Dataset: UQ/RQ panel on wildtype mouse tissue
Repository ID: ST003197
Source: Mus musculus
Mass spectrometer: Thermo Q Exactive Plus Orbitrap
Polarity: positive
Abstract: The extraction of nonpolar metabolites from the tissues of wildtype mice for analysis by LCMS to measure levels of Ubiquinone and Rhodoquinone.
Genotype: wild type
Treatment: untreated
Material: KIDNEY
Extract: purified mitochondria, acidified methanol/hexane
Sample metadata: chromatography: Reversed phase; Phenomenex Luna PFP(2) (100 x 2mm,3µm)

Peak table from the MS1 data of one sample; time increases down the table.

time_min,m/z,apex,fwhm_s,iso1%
4.12,848.642,5.8e4,17,-
4.12,773.582,4.8e4,7,-
4.13,658.503,1.0e5,15,-
4.13,635.474,9.8e4,10,-
4.13,964.729,6.3e4,9,47
4.14,716.550,1.3e5,16,45
4.14,960.704,9.8e4,4,74
4.14,645.489,7.0e4,11,56
4.14,626.502,5.5e4,5,-
4.14,644.600,4.6e4,2,-
4.14,602.446,4.6e4,4,-
4.14,682.507,4.5e4,5,-
4.14,749.549,4.3e4,3,-
4.15,615.461,7.8e4,8,-
4.15,921.711,5.1e4,13,-
4.16,648.485,1.2e5,13,-
4.16,700.554,9.8e4,6,-
4.16,681.484,9.3e4,14,-
4.16,665.466,9.0e4,12,29
4.16,920.695,7.4e4,16,-
4.16,629.509,7.2e4,5,-
4.16,693.529,7.2e4,10,86
4.16,687.547,5.7e4,9,-
4.16,674.499,5.1e4,7,-
4.16,802.584,4.6e4,5,-
4.16,615.954,4.1e4,10,-
4.16,877.676,3.6e4,4,-
4.17,642.507,1.6e5,11,-
4.17,856.518,1.4e5,6,-
4.17,822.611,1.3e5,10,46
4.17,686.534,1.2e5,18,-
4.17,700.545,1.1e5,12,-
4.17,610.618,1.1e5,13,38
4.17,906.538,9.4e4,6,55
4.17,616.460,8.6e4,14,-
4.17,656.534,8.2e4,10,-
4.17,606.469,7.6e4,12,58
4.17,878.499,7.4e4,7,-
4.17,689.514,7.0e4,7,-
4.17,876.656,6.7e4,16,-
4.17,665.007,6.6e4,12,-
4.17,660.490,6.2e4,11,-
4.17,670.512,5.8e4,8,-
4.17,635.991,5.6e4,7,-
4.17,640.538,5.3e4,7,-
4.17,839.640,5.2e4,7,-
4.17,810.109,5.1e4,15,-
4.17,896.685,4.3e4,4,-
4.17,632.635,4.2e4,9,-
4.17,741.538,3.8e4,3,-
4.17,795.459,3.8e4,6,-
4.17,803.599,3.6e4,11,-
4.18,612.505,1.1e5,13,37
4.18,751.567,9.0e4,10,-
4.18,723.048,6.5e4,14,-
4.18,684.550,6.5e4,8,-
4.18,867.645,6.1e4,8,84
4.18,610.499,5.8e4,6,42
4.18,698.527,5.6e4,9,-
4.18,619.961,5.4e4,13,-
4.18,668.532,4.6e4,9,-
4.18,628.602,3.9e4,17,46
4.18,676.425,3.8e4,5,-
4.19,992.710,1.6e5,4,64
4.19,944.707,1.5e5,4,52
4.19,952.710,8.4e4,4,-
4.20,966.687,9.1e4,7,-
4.20,800.572,5.0e4,9,-
4.20,753.539,4.6e4,4,-
4.20,898.752,4.5e4,15,-
4.20,726.579,4.1e4,4,-
4.22,619.456,8.0e4,11,-
4.22,631.365,7.8e4,5,-
4.22,915.600,7.1e4,2,-
4.23,736.562,1.2e5,7,-
4.23,910.647,9.2e4,2,57
4.23,688.527,8.5e4,4,-
4.23,701.545,6.7e4,10,-
4.23,648.983,6.5e4,12,-
4.23,781.090,5.3e4,14,-
4.23,649.495,4.7e4,12,-
4.23,704.518,4.6e4,6,-
4.23,905.681,3.6e4,9,-
4.24,680.477,1.5e5,15,-
4.24,603.966,1.4e5,13,-
4.24,707.025,8.8e4,13,27
4.24,736.044,8.7e4,13,-
4.24,765.064,8.0e4,13,29
4.24,857.522,8.0e4,7,29
4.24,851.625,6.5e4,12,-
4.24,974.730,6.5e4,8,-
4.24,904.697,5.8e4,15,-
4.24,752.072,5.8e4,4,-
4.24,601.472,5.4e4,9,-
4.24,924.635,5.3e4,11,-
4.24,839.122,5.1e4,10,-
4.24,757.575,4.8e4,7,-
4.24,692.528,4.8e4,5,-
4.24,746.575,4.8e4,2,-
4.24,750.541,4.7e4,5,-
4.24,626.501,4.1e4,13,-
4.24,879.283,4.0e4,10,65
4.24,671.514,4.0e4,6,-
4.24,631.473,3.6e4,7,-
4.24,954.703,3.5e4,8,-
4.25,677.494,1.1e5,4,78
4.25,766.518,7.6e4,2,48
4.25,860.661,6.0e4,8,56
4.25,868.138,4.5e4,7,38
4.25,863.631,3.8e4,5,-
4.25,888.633,3.7e4,10,84
4.26,794.086,7.8e4,11,35
4.26,674.513,7.8e4,6,63
4.26,925.660,6.1e4,9,-
4.26,774.434,5.0e4,9,-
4.26,996.701,4.1e4,5,74
4.26,951.644,3.6e4,3,-
4.27,640.548,5.9e4,10,-
4.27,903.656,5.0e4,7,-
4.27,909.670,5.0e4,5,-
4.27,861.497,4.6e4,20,-
4.27,826.687,4.5e4,6,-
4.27,617.469,4.0e4,20,-
4.27,643.364,3.5e4,9,-
4.28,691.532,1.5e5,11,-
4.28,880.625,1.0e5,8,78
4.28,772.620,7.5e4,4,-
4.28,823.101,6.6e4,11,-
4.28,958.723,6.2e4,7,-
4.28,852.628,6.1e4,9,-
4.28,796.537,5.0e4,16,-
4.28,922.715,4.6e4,5,-
4.28,745.576,4.6e4,6,-
4.28,615.481,4.4e4,11,-
4.28,884.694,4.2e4,16,-
4.28,875.633,3.9e4,4,-
4.28,703.551,3.8e4,4,-
4.28,715.551,3.6e4,4,-
4.28,908.663,3.6e4,7,-
4.29,859.638,5.5e4,5,-
4.29,980.719,5.1e4,9,75
4.29,636.550,4.6e4,6,-
4.29,839.652,4.5e4,6,-
4.29,881.135,4.5e4,12,76
4.29,802.597,4.1e4,12,-
4.30,824.657,6.5e4,3,-
4.30,846.645,5.8e4,4,61
4.30,659.518,5.3e4,6,-
4.31,688.518,1.0e5,12,46
4.31,866.662,7.9e4,12,-
4.31,656.618,6.5e4,2,-
4.31,692.033,6.4e4,9,72
4.31,666.561,5.1e4,6,-
4.31,888.646,4.8e4,7,-
4.31,685.532,4.2e4,8,-
4.31,724.617,4.1e4,5,-
4.31,857.654,3.7e4,5,-
4.31,850.642,3.6e4,10,-
4.32,840.669,1.5e5,5,61
4.32,652.555,6.7e4,12,-
4.32,868.673,6.4e4,9,-
4.32,852.126,5.1e4,9,52
4.32,624.548,5.0e4,10,-
4.32,801.603,4.6e4,10,-
4.32,839.640,4.4e4,4,-
4.32,940.716,4.4e4,11,-
4.32,983.722,4.0e4,4,71
4.32,741.559,4.0e4,6,-
4.32,695.607,3.6e4,6,-
4.32,633.991,3.5e4,12,-
4.33,896.679,7.3e4,5,-
4.33,947.721,5.6e4,9,-
4.33,800.590,5.4e4,6,-
4.33,815.607,5.3e4,7,-
4.33,940.180,5.0e4,4,-
4.33,861.471,4.8e4,8,-
4.33,843.638,4.7e4,13,-
4.33,680.582,4.4e4,8,-
4.33,717.567,4.3e4,3,-
4.33,886.689,4.0e4,7,-
4.33,630.497,3.7e4,14,-
4.34,612.608,1.5e5,13,-
4.34,858.641,7.0e4,7,-
4.34,917.679,6.3e4,6,88
4.34,852.643,6.2e4,7,-
4.34,687.394,6.1e4,14,-
4.34,673.534,5.9e4,10,-
4.34,750.570,5.2e4,3,-
4.34,918.166,4.4e4,4,-
4.34,643.368,4.4e4,20,-
4.34,928.711,4.2e4,4,-
4.34,910.690,3.6e4,9,-
4.35,779.091,5.5e4,8,-
4.35,670.526,5.2e4,14,67
4.35,704.515,4.6e4,8,-
4.35,896.157,4.4e4,6,-
4.36,872.641,4.0e4,5,-
4.36,790.659,3.8e4,2,-
4.36,645.489,3.7e4,8,-
4.37,804.639,1.4e5,2,-
4.37,850.685,7.9e4,7,-
4.37,873.637,6.8e4,10,59
4.37,750.074,6.5e4,9,-
4.37,764.641,4.9e4,4,45
4.37,997.719,4.1e4,6,67
4.38,836.131,1.4e5,6,-
4.38,954.723,1.4e5,7,-
4.38,825.673,8.1e4,5,65
4.38,721.055,7.2e4,11,-
4.38,756.588,6.7e4,3,-
4.38,814.618,5.9e4,9,-
4.38,772.615,4.9e4,4,-
4.38,997.729,4.0e4,7,65
4.38,767.510,3.6e4,14,-
4.39,742.570,7.5e4,7,65
4.39,768.540,7.0e4,4,-
4.39,975.736,5.8e4,7,-
4.39,837.118,4.9e4,9,-
4.39,775.574,4.5e4,14,-
4.39,830.117,4.4e4,6,52
4.39,889.662,3.8e4,14,-
4.39,905.663,3.7e4,4,-
4.39,862.640,3.6e4,9,-
4.40,694.605,7.9e4,10,-
4.40,779.559,7.1e4,2,-
4.40,755.560,6.5e4,9,-
4.40,894.684,6.0e4,12,-
4.40,854.698,5.8e4,8,55
4.40,922.716,5.2e4,4,-
4.40,799.612,5.2e4,4,-
4.40,622.546,5.1e4,14,48
4.40,654.565,4.7e4,4,45
4.40,682.605,3.7e4,3,-
4.41,864.648,1.2e5,8,75
4.41,684.539,1.0e5,6,53
4.41,794.606,1.0e5,6,-
4.41,666.614,5.6e4,9,-
4.41,636.562,5.1e4,8,60
4.41,829.597,4.8e4,9,-
4.41,640.588,4.4e4,4,-
4.41,712.584,4.4e4,6,-
4.41,931.684,4.2e4,4,58
4.42,816.603,5.4e4,3,-
4.42,860.646,4.7e4,8,57
4.42,931.695,4.1e4,8,-
4.42,953.693,4.0e4,3,60
4.42,833.555,4.0e4,4,-
4.42,620.537,3.6e4,6,-
4.42,935.745,3.6e4,3,-
4.43,686.396,1.1e5,32,-
4.43,614.623,9.4e4,29,-
4.43,893.680,8.1e4,8,65
4.43,823.648,7.9e4,6,-
4.43,896.727,4.8e4,4,80
4.43,639.580,4.2e4,12,-
4.43,611.608,4.1e4,10,-
4.43,632.398,3.7e4,3,-
4.44,800.665,8.6e4,2,-
4.44,922.702,7.4e4,3,-
4.44,627.415,6.9e4,2,-
4.44,774.444,5.0e4,8,-
4.44,909.657,4.9e4,3,70
4.44,923.195,3.8e4,5,-
4.44,904.698,3.7e4,4,-
4.44,907.638,3.6e4,7,-
4.46,623.383,1.5e5,2,-
4.46,711.444,7.2e4,6,-
4.46,703.578,6.6e4,4,-
4.46,689.515,6.2e4,10,-
4.46,887.653,5.8e4,3,57
4.46,700.563,5.2e4,3,-
4.46,632.643,4.1e4,4,-
4.47,665.461,8.6e4,7,-
4.47,736.628,6.0e4,3,67
4.47,780.671,4.9e4,8,-
4.47,964.726,4.3e4,13,-
4.47,885.680,4.1e4,2,-
4.47,923.745,3.5e4,6,-
4.48,640.575,4.6e4,4,-
4.48,715.579,4.4e4,9,-
4.48,663.596,4.3e4,7,-
4.48,679.602,4.0e4,6,-
4.49,638.573,1.1e5,14,-
4.49,722.632,5.1e4,6,-
4.49,607.573,4.8e4,5,-
4.50,680.610,1.1e5,14,-
4.50,864.703,9.6e4,2,-
4.50,681.480,9.5e4,7,-
4.50,726.593,6.7e4,3,-
4.50,637.582,6.5e4,5,-
4.50,738.630,6.4e4,15,-
4.50,678.596,5.7e4,20,-
4.50,670.541,5.4e4,6,-
4.50,695.605,4.4e4,3,-
4.51,958.901,1.6e5,4,-
4.51,713.579,8.1e4,8,-
4.51,742.584,8.0e4,5,-
4.51,696.631,7.6e4,10,-
4.51,907.847,5.9e4,5,-
4.51,656.522,5.5e4,4,-
4.51,980.750,4.3e4,7,-
4.51,880.738,4.3e4,4,-
4.52,869.696,1.5e5,7,55
4.52,615.495,1.5e5,4,-
4.52,725.559,1.3e5,3,-
4.52,861.618,1.2e5,4,-
4.52,639.383,1.1e5,2,-
4.52,895.730,1.1e5,7,-
4.52,717.549,9.6e4,10,-
4.52,727.583,9.3e4,5,-
4.52,828.533,8.2e4,5,-
4.52,953.806,8.1e4,5,-
4.52,825.667,8.0e4,4,-
4.52,839.692,7.8e4,5,-
4.52,968.715,7.6e4,5,96
4.52,882.737,7.3e4,9,-
4.52,982.721,5.5e4,5,88
4.52,881.595,4.1e4,5,-
4.52,721.484,4.1e4,5,-
4.53,780.553,1.6e5,4,-
4.53,950.765,1.6e5,5,64
4.53,955.722,1.4e5,2,-
4.53,627.533,1.3e5,4,-
4.53,756.568,1.2e5,7,-
4.53,895.743,1.2e5,5,-
4.53,804.601,1.2e5,5,-
4.53,952.783,1.2e5,7,-
4.53,629.547,1.2e5,7,-
4.53,946.717,1.0e5,5,-
4.53,828.704,9.8e4,4,-
4.53,699.576,9.6e4,4,-
4.53,697.489,9.5e4,3,-
4.53,748.536,8.9e4,5,-
4.53,992.751,8.5e4,6,-
4.53,747.518,8.2e4,4,-
4.53,797.539,8.1e4,4,-
4.53,843.627,8.0e4,12,-
4.53,920.693,7.8e4,7,-
4.53,743.434,7.1e4,4,-
4.53,919.717,6.7e4,3,-
4.53,943.727,6.7e4,7,-
4.53,743.587,6.6e4,6,-
4.53,806.257,6.6e4,4,-
4.53,841.686,6.4e4,5,-
4.53,944.705,6.4e4,6,-
4.53,669.418,4.2e4,20,47
4.54,749.515,1.5e5,4,-
4.54,774.592,1.4e5,8,-
4.54,649.517,1.3e5,2,-
4.54,703.564,1.3e5,5,-
4.54,886.742,1.1e5,2,-
4.54,722.491,1.1e5,9,-
4.54,717.422,1.0e5,3,-
4.54,912.753,9.9e4,4,-
4.54,712.468,8.4e4,5,-
4.54,775.568,8.2e4,7,-
4.54,721.607,8.0e4,3,-
4.54,958.713,7.4e4,4,-
4.54,683.540,7.2e4,4,-
4.54,613.621,6.7e4,4,-
4.54,961.786,6.6e4,3,-
4.54,947.739,6.4e4,8,-
4.54,944.716,5.8e4,7,-
4.54,656.480,5.4e4,2,-
4.54,933.679,5.1e4,4,-
4.54,671.557,5.0e4,5,-
4.54,622.595,4.8e4,4,-
4.54,620.596,4.4e4,4,-
4.54,646.523,3.7e4,3,-
4.55,868.687,1.5e5,3,-
4.55,675.584,1.4e5,2,-
4.55,855.617,9.9e4,4,-
4.55,948.749,9.6e4,8,-
4.55,884.743,9.0e4,5,-
4.55,613.614,8.8e4,22,-
4.55,707.489,8.7e4,5,-
4.55,713.447,5.6e4,6,-
4.56,644.498,1.4e5,4,-
4.56,876.788,8.4e4,4,-
4.56,942.714,7.0e4,3,-
4.56,917.689,6.4e4,6,-
4.56,910.741,6.4e4,10,-
4.56,914.720,5.3e4,5,-
4.56,918.706,5.3e4,3,-
4.56,965.739,4.3e4,4,-
4.57,906.865,1.3e5,5,-
4.57,959.882,1.2e5,2,-
4.57,611.634,9.6e4,5,-
4.57,624.600,8.7e4,12,-
4.57,682.619,5.5e4,3,-
4.57,740.637,4.9e4,6,-
4.57,606.553,4.7e4,17,-
4.57,877.624,3.7e4,5,-
4.57,867.730,3.5e4,6,-
4.58,752.662,7.2e4,6,-
4.58,876.632,6.6e4,10,-
4.58,708.634,6.6e4,7,39
4.58,681.615,5.0e4,5,-
4.59,616.569,4.6e4,3,-
4.59,707.644,3.9e4,4,-
